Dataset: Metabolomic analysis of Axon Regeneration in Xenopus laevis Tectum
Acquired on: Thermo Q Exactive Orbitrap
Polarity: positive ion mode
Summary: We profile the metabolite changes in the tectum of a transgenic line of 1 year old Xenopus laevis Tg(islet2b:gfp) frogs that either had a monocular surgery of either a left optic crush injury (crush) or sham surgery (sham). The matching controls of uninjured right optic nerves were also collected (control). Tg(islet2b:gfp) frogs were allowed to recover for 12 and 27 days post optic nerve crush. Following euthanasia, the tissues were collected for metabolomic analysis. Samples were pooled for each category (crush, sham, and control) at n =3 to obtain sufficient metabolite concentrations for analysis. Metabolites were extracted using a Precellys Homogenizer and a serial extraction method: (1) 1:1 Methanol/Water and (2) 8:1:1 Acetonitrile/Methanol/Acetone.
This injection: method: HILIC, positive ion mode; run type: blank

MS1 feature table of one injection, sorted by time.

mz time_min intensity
331.208 12.95 4.6e4
74.097 12.99 3.4e5
279.092 13.00 2.3e5
352.181 13.00 2.2e5
273.166 13.00 1.8e5
102.091 13.00 1.8e5
332.330 13.00 1.6e5
298.309 13.00 1.5e5
304.299 13.00 1.2e5
282.314 13.00 1.2e5
256.299 13.00 1.1e5
324.150 13.00 1.0e5
337.145 13.00 9.4e4
215.125 13.00 8.7e4
203.175 13.00 8.2e4
146.117 13.00 8.1e4
300.325 13.00 7.0e4
167.154 13.00 6.6e4
263.088 13.00 6.2e4
353.144 13.00 5.6e4
130.159 13.00 4.8e4
196.205 13.00 4.7e4
360.361 13.00 4.6e4
113.107 13.01 3.6e5
105.110 13.01 3.3e5
102.128 13.01 3.0e5
75.100 13.01 1.4e5
217.104 13.01 1.0e5
111.092 13.01 9.6e4
83.061 13.01 9.1e4
313.197 13.01 8.4e4
255.156 13.01 7.8e4
118.123 13.01 7.5e4
100.112 13.01 7.1e4
103.095 13.01 6.3e4
97.076 13.01 5.9e4
95.061 13.01 5.8e4
261.130 13.01 5.7e4
125.107 13.01 4.9e4
74.097 13.04 2.7e5
74.097 13.07 2.8e5
279.092 13.08 1.4e5
352.181 13.08 1.1e5
324.150 13.08 6.4e4
144.982 13.09 1.8e5
102.128 13.14 4.3e5
111.092 13.14 1.4e5
95.061 13.14 1.3e5
100.112 13.14 1.2e5
103.095 13.14 1.1e5
87.100 13.14 9.6e4
97.076 13.14 7.0e4
116.107 13.14 5.1e4
81.045 13.14 4.4e4
283.318 13.14 4.3e4
94.065 13.14 4.3e4
74.097 13.17 3.9e5
352.181 13.17 3.6e5
279.092 13.17 3.5e5
273.166 13.17 2.9e5
256.299 13.17 1.9e5
217.104 13.17 1.8e5
337.145 13.17 1.4e5
203.175 13.17 1.4e5
215.125 13.17 1.3e5
118.123 13.17 1.2e5
263.088 13.17 1.2e5
313.197 13.17 1.1e5
255.156 13.17 9.8e4
261.130 13.17 9.3e4
125.107 13.17 8.2e4
305.156 13.17 7.1e4
132.102 13.17 6.0e4
139.123 13.17 5.7e4
331.208 13.17 5.6e4
155.144 13.17 5.2e4
193.133 13.17 5.0e4
296.294 13.17 4.9e4
226.951 13.17 4.8e4
250.200 13.17 4.3e4
113.107 13.20 3.4e5
83.061 13.20 1.5e5
332.330 13.21 2.5e5
298.309 13.21 2.5e5
282.314 13.21 2.0e5
304.299 13.21 2.0e5
146.117 13.21 1.6e5
324.150 13.21 1.5e5
167.154 13.21 1.2e5
300.325 13.21 1.1e5
353.144 13.21 1.0e5
360.361 13.21 6.7e4
130.159 13.21 6.5e4
119.118 13.21 5.5e4
277.113 13.21 4.6e4
95.061 13.23 8.3e4
100.112 13.23 8.3e4
103.095 13.23 6.6e4
97.076 13.23 6.4e4
87.100 13.23 5.1e4
